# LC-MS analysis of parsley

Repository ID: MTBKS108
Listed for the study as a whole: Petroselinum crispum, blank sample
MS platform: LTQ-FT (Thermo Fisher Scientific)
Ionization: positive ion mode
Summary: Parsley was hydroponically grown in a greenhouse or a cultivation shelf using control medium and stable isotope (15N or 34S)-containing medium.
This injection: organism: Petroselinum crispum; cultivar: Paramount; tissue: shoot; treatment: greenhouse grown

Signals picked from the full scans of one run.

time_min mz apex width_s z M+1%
50.06 651.137 9.6e4 64 - -
50.06 504.338 6.2e4 15 1 24
50.06 609.349 3.0e4 20 1 27
50.13 449.239 8.5e4 15 1 20
50.13 464.249 8.1e4 15 1 22
50.13 317.196 3.5e4 18 1 17
50.13 581.580 3.3e4 9 - -
50.13 914.498 2.6e4 15 1 44
50.19 730.351 1.3e5 20 1 31
50.19 486.255 6.4e4 15 1 29
50.19 538.359 4.6e4 18 1 28
50.19 398.239 4.6e4 18 1 21
50.19 521.333 3.9e4 18 1 22
50.22 462.234 8.8e4 20 1 21
50.22 535.109 2.7e4 26 1 25
50.22 474.161 2.6e4 17 1 25
50.25 650.042 3.4e4 9 - -
50.28 607.166 4.7e4 16 1 36
50.31 581.610 3.7e4 5 - -
50.31 553.156 3.5e4 17 - -
50.31 683.385 3.0e4 13 1 41
50.31 613.923 2.7e4 19 - -
50.37 425.093 3.8e4 16 - -
50.37 483.186 3.1e4 8 - -
50.40 383.735 7.7e4 16 2 33
50.40 401.253 6.8e4 16 2 29
50.40 436.218 4.9e4 25 1 21
50.40 1199.276 4.4e4 27 1 61
50.40 581.603 4.2e4 14 - -
50.40 526.216 4.1e4 14 - -
50.40 650.027 3.9e4 17 - -
50.40 480.459 3.1e4 21 - -
50.40 613.913 2.9e4 19 - -
50.40 690.651 2.8e4 23 - -
50.40 1099.425 2.6e4 12 1 51
50.43 375.221 4.2e4 14 - -
50.43 183.086 3.7e4 23 - -
50.47 581.620 4.1e4 14 - -
50.47 526.229 3.9e4 10 - -
50.47 483.187 3.3e4 8 - -
